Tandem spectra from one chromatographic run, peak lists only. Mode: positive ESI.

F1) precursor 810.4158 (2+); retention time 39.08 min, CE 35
<10%	787.8268, 788.5800, 1065.3853, 1221.4199, 994.4241
10-40%	679.7741, 801.9841, 680.5328, 737.5395, 1164.4297, 722.6115, 666.0466, 1165.5371
>40%	736.5605

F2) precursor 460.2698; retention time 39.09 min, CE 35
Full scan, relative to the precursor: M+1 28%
<10%	295.0675, 397.2437, 281.1385
>40%	415.0583

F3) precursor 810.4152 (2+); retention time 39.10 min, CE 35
<10%	1065.3701, 787.7867, 1221.4971, 788.3934, 666.4957, 665.8004, 793.1678
10-40%	737.5032, 1164.4137, 801.7106, 722.6558, 1165.4495
>40%	736.5816, 680.0423

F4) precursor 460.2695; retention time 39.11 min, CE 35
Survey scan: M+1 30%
<10%	295.1136, 397.1857, 280.9991
10-40%	416.0911
>40%	415.0832

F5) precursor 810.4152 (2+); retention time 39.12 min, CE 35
<10%	1222.4948, 1065.4479, 1066.4275
10-40%	802.5532, 801.8098, 679.8074, 1165.4414, 1164.4606, 788.2435, 723.1071, 666.4398
>40%	737.0762, 680.5219, 736.3873

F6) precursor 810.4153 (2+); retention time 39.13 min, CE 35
<10%	1065.4075, 1221.5212, 793.0826, 1066.4089
10-40%	1164.4690, 737.6187, 666.0367, 787.9821, 802.0089, 681.0775, 1165.4724, 722.5362
>40%	736.5703, 680.0348

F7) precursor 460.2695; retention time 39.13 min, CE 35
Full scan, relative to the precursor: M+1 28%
<10%	295.0294, 397.0616
10-40%	416.1286
>40%	415.0481

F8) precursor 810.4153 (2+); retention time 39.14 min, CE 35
<10%	788.5241, 1165.5078, 681.1052, 787.8056, 1221.4778, 1065.4106, 722.3982, 723.0682
10-40%	801.7492, 737.6263, 1164.5325, 666.1104
>40%	736.6177, 680.1012

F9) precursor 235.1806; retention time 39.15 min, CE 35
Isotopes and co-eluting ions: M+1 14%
<10%	166.0642
>40%	86.0383, 87.0680

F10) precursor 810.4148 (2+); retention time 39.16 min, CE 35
<10%	1221.5093, 1065.4443, 787.8251, 793.5737
10-40%	737.5217, 1164.5056, 722.6039, 801.7084, 788.5157, 666.0813, 681.0544, 1165.4954
>40%	736.5609, 680.0234

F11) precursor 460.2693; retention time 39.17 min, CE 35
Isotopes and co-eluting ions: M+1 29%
<10%	295.0658, 397.1100, 281.0272
10-40%	416.1269
>40%	415.0310

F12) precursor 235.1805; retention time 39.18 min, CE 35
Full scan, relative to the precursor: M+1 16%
<10%	87.1651
>40%	86.0189

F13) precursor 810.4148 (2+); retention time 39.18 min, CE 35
<10%	666.6315, 1065.4583, 665.8480, 1221.4752
10-40%	680.5331, 801.8520, 802.4895, 679.8259, 1164.4087, 737.5201, 1165.4592, 788.4980, 722.6497
>40%	736.6475

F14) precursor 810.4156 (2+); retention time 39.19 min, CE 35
<10%	793.2081, 1222.5215
10-40%	1164.4586, 788.0948, 666.2134, 722.6187, 801.7450, 1165.4839, 1065.3577, 679.6533, 1221.4775
>40%	736.3698, 737.1131, 680.2542

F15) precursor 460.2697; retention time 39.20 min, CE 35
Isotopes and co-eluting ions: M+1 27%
<10%	295.0231, 397.1059
10-40%	416.1751
>40%	415.0488

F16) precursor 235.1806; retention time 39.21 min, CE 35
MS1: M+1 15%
<10%	87.1414
>40%	86.0470

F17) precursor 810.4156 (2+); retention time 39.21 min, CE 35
<10%	1066.5129, 666.3596, 803.0176, 1166.4409
10-40%	1165.5098, 723.1238, 736.3172, 1164.6580, 788.5067, 679.7319, 1222.4911
>40%	736.9995, 680.4985, 802.2205

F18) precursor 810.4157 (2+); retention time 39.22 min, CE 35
<10%	793.1279, 1222.5396
10-40%	1164.4958, 788.0176, 666.0875, 722.6898, 1165.4644, 801.9348, 1065.3844, 1221.4348
>40%	736.4438, 737.1882, 680.4943, 679.8306

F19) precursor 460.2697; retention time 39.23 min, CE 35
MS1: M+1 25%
<10%	295.0375, 397.1332
10-40%	416.1523
>40%	415.0280

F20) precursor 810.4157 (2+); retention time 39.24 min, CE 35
<10%	801.5825, 787.9380, 1222.4709, 1065.4156
10-40%	737.4791, 679.7958, 1165.5052, 1164.4485, 666.1503, 722.7247, 788.6097
>40%	736.6550, 802.1829, 680.5037

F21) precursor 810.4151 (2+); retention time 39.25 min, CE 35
<10%	1222.4980
10-40%	1164.4373, 722.5600, 666.0771, 801.6909, 788.6118, 681.0471, 1165.4983, 787.7925, 1065.3944, 1221.4624
>40%	736.3542, 737.1226, 680.0275

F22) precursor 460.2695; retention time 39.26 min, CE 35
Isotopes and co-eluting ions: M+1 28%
<10%	295.0916, 397.1897, 280.9695
10-40%	416.1773
>40%	415.0696

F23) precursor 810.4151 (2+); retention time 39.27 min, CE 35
<10%	736.1710, 666.5302, 801.6202, 1222.5316, 1221.4832, 665.8220
10-40%	679.8098, 1164.4417, 1165.4409, 788.2003, 723.0862
>40%	736.8453, 802.2233, 680.5942

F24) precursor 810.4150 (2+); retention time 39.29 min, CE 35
<10%	680.9915, 788.5991, 787.8659, 1221.5098, 994.3313
10-40%	737.5693, 1164.3765, 666.0587, 801.8886, 1165.4205, 722.5708, 1065.4305
>40%	736.5247, 680.0463

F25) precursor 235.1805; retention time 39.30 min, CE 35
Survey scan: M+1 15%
<10%	87.0672
>40%	86.0688

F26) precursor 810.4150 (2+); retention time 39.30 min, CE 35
10-40%	1164.4481, 722.6933, 666.0917, 1165.4795, 788.5106, 679.6539, 1065.3669, 787.8376, 1221.5410, 738.0609
>40%	736.4016, 737.0450, 680.2670, 801.9688

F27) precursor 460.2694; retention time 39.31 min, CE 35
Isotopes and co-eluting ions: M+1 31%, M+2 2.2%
<10%	295.0743, 397.0719, 281.0560
>40%	414.9956

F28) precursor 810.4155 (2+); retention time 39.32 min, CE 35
10-40%	1164.4259, 801.8105, 1165.5422, 666.1020, 681.0245, 787.8869, 793.3290, 788.6488, 1221.4834, 723.0251, 737.9599
>40%	736.3743, 737.0192, 680.0121

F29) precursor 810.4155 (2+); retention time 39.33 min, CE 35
<10%	1066.4796
10-40%	1164.4520, 788.0891, 666.0623, 1165.4919, 722.6842, 1221.4606, 1065.3719, 793.4023
>40%	736.3867, 737.1364, 679.8417, 802.0579, 680.5139

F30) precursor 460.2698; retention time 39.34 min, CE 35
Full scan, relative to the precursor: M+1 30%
<10%	295.0755, 397.0858
>40%	415.0525

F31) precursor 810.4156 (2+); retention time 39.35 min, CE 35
<10%	1221.4573, 1065.3624, 793.6607, 1222.4890
10-40%	680.4963, 679.7907, 737.5508, 1164.3938, 722.6324, 788.0302, 801.7482, 666.0142, 1165.4761
>40%	736.5579

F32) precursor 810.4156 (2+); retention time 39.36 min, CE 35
<10%	738.1885
10-40%	1164.4575, 1165.5142, 787.9147, 722.7218, 681.0344, 788.6978, 1221.5073, 1065.4713, 665.8281
>40%	737.0363, 736.2914, 680.0743, 801.8755

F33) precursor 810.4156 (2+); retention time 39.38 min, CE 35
<10%	1065.4344, 666.4720, 665.8025, 1222.4882, 1221.4661
10-40%	680.4993, 679.8441, 788.0573, 1164.4171, 737.4713, 722.5997, 801.6675, 1165.4629
>40%	736.5734

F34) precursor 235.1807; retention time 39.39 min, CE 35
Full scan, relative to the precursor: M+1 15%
<10%	87.0727
>40%	86.0196

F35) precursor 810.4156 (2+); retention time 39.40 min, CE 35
10-40%	679.8461, 1164.4518, 788.0468, 1165.5273, 723.1909, 1065.4211, 665.8105, 666.5514, 1221.3928, 722.3403
>40%	737.0364, 736.2894, 801.8690, 680.5124

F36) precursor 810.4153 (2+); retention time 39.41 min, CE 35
<10%	722.3408
10-40%	1164.4474, 666.0324, 801.8196, 1165.4578, 787.8600, 1065.4244, 723.1104, 1221.4824, 788.5099
>40%	736.3793, 737.0403, 680.5712, 679.7717

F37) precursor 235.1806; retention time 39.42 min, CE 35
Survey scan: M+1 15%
<10%	87.1291
>40%	86.0454

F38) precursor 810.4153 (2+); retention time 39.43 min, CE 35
<10%	681.1006, 1065.4308, 1221.4500, 994.4666
10-40%	802.0014, 737.5443, 1164.4487, 1165.4707, 666.0336, 722.5743, 788.5750, 787.8378
>40%	736.5462, 680.0933

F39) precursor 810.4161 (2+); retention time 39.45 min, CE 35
<10%	793.2769
10-40%	1164.4242, 788.0915, 722.6677, 801.9874, 1165.4506, 1221.4984, 1065.4480, 666.4914, 665.7943
>40%	737.0208, 736.3177, 679.8612, 680.6039

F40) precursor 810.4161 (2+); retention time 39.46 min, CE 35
<10%	787.8016, 680.9333, 1065.3704, 1221.4854, 1066.4114
10-40%	801.9892, 737.5499, 1164.4248, 666.0616, 788.5604, 722.6476, 1165.5062
>40%	736.5925, 680.0534

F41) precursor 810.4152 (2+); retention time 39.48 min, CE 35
<10%	1222.5085
10-40%	1164.4233, 788.0925, 801.8935, 1165.4391, 722.6199, 1221.5189, 665.8060, 666.7205, 1065.4508
>40%	737.0475, 736.2753, 679.8224, 680.5261

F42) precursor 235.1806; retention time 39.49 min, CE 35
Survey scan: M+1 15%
<10%	87.0796
>40%	86.0271

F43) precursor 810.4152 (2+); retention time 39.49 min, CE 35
<10%	787.7922, 680.9410, 1065.4402, 1221.4885, 1222.4810
10-40%	801.9617, 1164.3889, 666.0576, 737.4713, 722.6096, 1165.4985, 788.5628
>40%	736.6057, 680.0526

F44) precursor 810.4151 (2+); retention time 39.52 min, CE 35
<10%	787.8813, 1065.4335, 666.6458, 665.8296, 1221.5151
10-40%	801.9268, 680.5290, 679.7927, 737.5638, 1164.5037, 722.6412, 1165.4622, 788.6326
>40%	736.5778

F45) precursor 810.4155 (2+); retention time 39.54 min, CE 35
<10%	787.7938, 1065.3716, 1221.3831, 1222.4775
10-40%	680.5184, 679.7584, 1164.4148, 737.6089, 1165.5522, 666.0443, 802.0498, 722.5524, 788.5499
>40%	736.5864

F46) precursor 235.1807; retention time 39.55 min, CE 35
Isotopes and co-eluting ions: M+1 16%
<10%	87.1219
>40%	86.0815

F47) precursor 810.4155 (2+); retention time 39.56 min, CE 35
<10%	789.0598, 727.7649
10-40%	1164.4614, 788.0831, 666.0442, 722.6552, 1165.5028, 680.9232, 1065.4534, 1221.5498
>40%	737.1410, 736.3831, 680.0297, 801.9454

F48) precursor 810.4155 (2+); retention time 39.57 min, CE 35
10-40%	1164.4072, 801.7429, 737.5314, 666.0614, 1165.5233, 787.8047, 722.5580, 793.1547, 788.6190, 1221.5187
>40%	736.2887, 736.9102, 679.7315, 680.5219

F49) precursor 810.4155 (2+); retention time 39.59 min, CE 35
<10%	1065.4100, 1221.5127, 1166.5283
10-40%	801.7661, 737.5429, 788.0295, 1164.4749, 681.0525, 722.6097, 802.5344, 666.0233, 1165.4779
>40%	736.5703, 680.0286

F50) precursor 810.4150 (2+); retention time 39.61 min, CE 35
10-40%	1164.4608, 788.0081, 801.7478, 1165.4751, 680.9890, 723.1599, 666.6130, 1065.3750, 665.8511, 1221.4272, 722.3404
>40%	736.3750, 737.0325, 680.0707

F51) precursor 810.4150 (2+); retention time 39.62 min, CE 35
<10%	666.5157
10-40%	1164.5122, 788.1082, 681.0519, 1165.4861, 801.5051, 1221.5591, 665.8441, 1065.4280, 723.0679
>40%	737.0140, 680.0550, 736.3045, 802.1276

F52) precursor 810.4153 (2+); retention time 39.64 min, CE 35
10-40%	1164.5099, 788.0756, 801.7352, 1165.4856, 722.3588, 723.2108, 1221.4878, 1065.4055, 666.5715, 665.8871, 793.6505
>40%	736.3254, 737.0723, 680.2465

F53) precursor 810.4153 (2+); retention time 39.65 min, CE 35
<10%	1222.4945
10-40%	1164.4750, 722.6707, 1165.4854, 788.6520, 666.0087, 787.8552, 1221.5114, 1065.3688
>40%	737.2242, 736.3185, 679.7568, 801.8104, 680.5124

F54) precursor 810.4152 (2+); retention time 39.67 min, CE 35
10-40%	1164.4247, 788.2953, 801.7299, 666.0870, 1165.4216, 681.0953, 723.0339, 1065.4062, 722.3846, 1221.4010, 793.2119
>40%	736.3626, 737.0471, 680.0551

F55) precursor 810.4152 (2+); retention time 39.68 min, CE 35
<10%	1165.4871, 1221.4578, 722.3771, 723.0676, 738.0002, 1065.3600, 793.6623
10-40%	680.5635, 802.0762, 679.8156, 1164.4753, 788.0783, 666.1100
>40%	736.6871

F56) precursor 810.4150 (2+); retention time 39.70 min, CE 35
10-40%	1164.4319, 788.0717, 801.7895, 1165.5018, 722.3793, 666.5420, 1065.3701, 723.1161, 1221.5134, 665.8369
>40%	737.1663, 736.3134, 680.6334, 679.8257

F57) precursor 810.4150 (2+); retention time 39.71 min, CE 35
10-40%	1164.4780, 1165.5100, 788.5408, 681.0201, 1065.4352, 787.8251, 665.7985, 723.2977, 1221.5364, 722.4632
>40%	736.3709, 737.1159, 680.0461, 802.1033

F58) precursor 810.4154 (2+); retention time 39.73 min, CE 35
<10%	723.0675, 1065.4340, 788.5160, 787.7885, 722.4371, 1221.3777
10-40%	679.8700, 680.5185, 1164.4834, 737.5027, 666.0306, 1165.4597, 801.7466
>40%	736.5806

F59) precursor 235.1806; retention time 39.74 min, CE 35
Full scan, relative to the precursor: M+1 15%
<10%	87.1618
>40%	86.0159

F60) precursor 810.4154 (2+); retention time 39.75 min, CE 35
<10%	788.3571, 787.7265, 723.0833, 1065.3584, 722.3822, 1221.4373
10-40%	801.8075, 1164.4417, 737.4229, 1165.5343, 666.0898, 681.0266
>40%	736.5883, 680.0527

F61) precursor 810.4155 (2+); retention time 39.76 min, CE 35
<10%	1165.4823, 680.8795, 1065.3374, 793.2149, 1221.4552, 1222.5143
10-40%	1164.4011, 788.0784, 666.1129, 802.0052, 737.4881, 722.5450
>40%	736.5811, 680.0016

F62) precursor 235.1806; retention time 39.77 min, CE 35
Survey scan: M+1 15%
<10%	87.0625
>40%	86.0520

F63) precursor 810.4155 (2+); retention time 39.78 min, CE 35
<10%	1065.3984, 787.7634, 801.4405, 1221.4517
10-40%	679.8661, 680.6367, 737.6080, 802.1187, 1164.3879, 1165.4891, 722.7264, 666.0482, 788.7305
>40%	736.5866

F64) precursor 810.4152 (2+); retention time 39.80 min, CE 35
<10%	1165.4778, 681.0037, 1221.4669, 666.4981, 793.4675, 1065.3511, 665.7424
10-40%	737.5218, 1164.4863, 788.0384, 801.7791, 722.7277
>40%	736.5740, 680.0234

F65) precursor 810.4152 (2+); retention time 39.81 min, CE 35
<10%	1221.4509, 793.5727, 665.7939
10-40%	679.7859, 1164.4062, 788.0859, 1165.5063, 722.6202, 666.5568, 1065.4170
>40%	737.0623, 736.3275, 680.4929, 801.9631

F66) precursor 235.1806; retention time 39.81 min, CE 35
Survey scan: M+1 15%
<10%	87.0761
>40%	86.0492

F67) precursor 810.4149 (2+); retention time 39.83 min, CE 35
<10%	787.8411, 1065.3662, 788.5129, 1221.4905, 793.3521
10-40%	680.4589, 679.7631, 737.5197, 1164.4581, 666.0515, 802.1266, 1165.4559, 722.6188
>40%	736.5408

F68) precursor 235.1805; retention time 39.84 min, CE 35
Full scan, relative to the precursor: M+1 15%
<10%	87.0789
>40%	86.0499

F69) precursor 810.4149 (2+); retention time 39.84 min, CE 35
<10%	788.6286, 1221.4474, 1065.3831, 738.0732
10-40%	680.5435, 679.7766, 802.0279, 1164.4313, 737.4000, 722.6281, 1165.5280, 666.0660, 787.8201
>40%	736.5944

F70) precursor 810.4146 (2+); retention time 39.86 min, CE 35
10-40%	1164.4844, 801.8497, 1165.4354, 722.3812, 787.9012, 681.0214, 788.5718, 666.5301, 793.6429, 1065.4772, 665.7443
>40%	737.0304, 736.2713, 680.0574

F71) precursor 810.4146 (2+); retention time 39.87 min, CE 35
10-40%	801.8139, 737.5682, 1164.4744, 722.6252, 666.0317, 681.0633, 1165.4473, 787.8566, 788.5609, 1221.5051, 1065.3535
>40%	736.3449, 680.0714, 736.9487

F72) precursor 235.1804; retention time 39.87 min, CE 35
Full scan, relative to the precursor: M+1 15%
<10%	87.0614
>40%	86.0394

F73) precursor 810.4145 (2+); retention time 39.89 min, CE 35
10-40%	680.4591, 1164.4229, 788.0435, 801.9597, 1165.4683, 722.5875, 666.4696, 665.7320, 1221.5024, 1065.4629, 793.2488
>40%	737.0482, 736.2901, 679.8143

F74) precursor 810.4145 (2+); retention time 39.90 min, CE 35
10-40%	1164.4697, 666.0380, 722.6361, 788.1010, 1165.4377, 1221.4771, 1065.4270, 802.3984, 793.1878
>40%	736.9693, 736.3455, 680.5250, 679.8252, 801.7556

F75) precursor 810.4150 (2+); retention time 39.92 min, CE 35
<10%	787.8093, 1065.4814, 788.6779, 1221.5013, 793.5295
10-40%	737.5587, 1164.4187, 801.7708, 666.0651, 722.6273, 1165.4634, 681.0305
>40%	736.5640, 680.0509

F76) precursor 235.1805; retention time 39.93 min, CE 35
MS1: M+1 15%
<10%	87.0415
>40%	86.0202

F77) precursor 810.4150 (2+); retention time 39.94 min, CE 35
<10%	1065.4316, 1221.4833, 802.4708, 1222.5114
10-40%	801.7169, 737.5767, 1164.4587, 788.0759, 722.6190, 1165.4700, 681.0530, 666.0927
>40%	736.5977, 680.0806

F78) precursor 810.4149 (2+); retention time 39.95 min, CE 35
<10%	665.7690
10-40%	679.8267, 1164.4087, 788.0610, 801.7639, 722.5926, 1165.4852, 666.6397, 1065.4849, 1221.4250, 793.2728
>40%	736.3593, 737.1333, 680.5071

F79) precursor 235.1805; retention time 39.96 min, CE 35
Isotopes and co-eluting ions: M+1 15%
<10%	87.0547
>40%	86.0262

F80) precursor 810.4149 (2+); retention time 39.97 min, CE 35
10-40%	1164.4775, 737.5623, 788.0585, 1165.5283, 722.6336, 1221.4766, 666.5573, 1065.4082, 665.8523
>40%	736.2748, 736.9153, 801.9519, 680.4927, 679.8376

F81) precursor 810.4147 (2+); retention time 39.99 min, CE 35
<10%	666.5270, 665.8376, 1221.4384, 1065.3540
10-40%	1164.4854, 737.5354, 801.7187, 1165.4843, 787.8079, 722.6385, 681.0398, 788.7585
>40%	736.5476, 680.0665

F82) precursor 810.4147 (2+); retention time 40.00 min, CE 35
<10%	1221.3940, 666.5423, 665.7847, 1065.4386
10-40%	802.0292, 680.5349, 679.8062, 1164.4810, 737.7143, 788.0742, 722.5914, 1165.5839, 793.4304
>40%	736.6031

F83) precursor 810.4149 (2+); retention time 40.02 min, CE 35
<10%	788.6074, 1065.4666, 801.4775, 1221.4580
10-40%	1164.3966, 737.4363, 666.0219, 802.0848, 1165.4907, 681.0359, 722.6014, 787.8076
>40%	736.5704, 680.0580

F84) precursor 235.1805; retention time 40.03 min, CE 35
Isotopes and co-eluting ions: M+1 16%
<10%	87.0696
>40%	86.0403

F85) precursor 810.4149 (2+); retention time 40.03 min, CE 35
<10%	1222.4979
10-40%	801.8054, 1164.4211, 788.0839, 722.5971, 666.0660, 1165.4498, 1065.4844, 1221.5244, 793.2566
>40%	736.3384, 737.1625, 679.8698, 680.6838

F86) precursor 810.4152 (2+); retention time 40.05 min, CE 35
<10%	788.6044, 1065.3865, 1221.5045, 1222.4893
10-40%	737.6258, 1164.4392, 722.6197, 1165.4988, 666.0768, 801.7192, 681.1006, 787.8452
>40%	736.5226, 680.0303

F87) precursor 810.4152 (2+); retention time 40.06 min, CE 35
10-40%	1164.4447, 788.0883, 1165.4456, 723.0546, 738.0157, 665.8847, 1221.5220, 1065.5033, 666.5261
>40%	737.0137, 736.3323, 680.5373, 801.9098, 679.7728

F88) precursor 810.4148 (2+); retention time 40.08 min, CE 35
<10%	793.4135, 1221.4330, 1065.4424, 1222.4841
10-40%	679.8155, 680.6418, 737.5298, 1164.3914, 788.1186, 666.0599, 801.7458, 1165.4771, 722.5804
>40%	736.5017

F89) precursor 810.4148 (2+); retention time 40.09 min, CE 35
<10%	1065.4672, 787.8908, 788.5421, 1221.5020, 665.8509, 1222.4968
10-40%	802.0087, 680.5057, 679.8034, 737.5192, 1164.4531, 722.5941, 1165.5166
>40%	736.5441

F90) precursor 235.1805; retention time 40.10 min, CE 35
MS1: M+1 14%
<10%	87.0530
>40%	86.0239

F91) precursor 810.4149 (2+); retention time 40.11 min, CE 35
<10%	1065.3976, 727.8972, 1221.4211, 1066.4042
10-40%	679.8140, 680.4969, 1164.4459, 737.5594, 788.0052, 666.0226, 801.7919, 722.5988, 1165.4281
>40%	736.5316

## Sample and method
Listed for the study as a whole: Jatropha curcas, blank sample
MS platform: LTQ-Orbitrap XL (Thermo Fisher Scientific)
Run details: organism: Jatropha curcas; isolate: KDRI2022_SE15_JC0004; tissue: fruit
Data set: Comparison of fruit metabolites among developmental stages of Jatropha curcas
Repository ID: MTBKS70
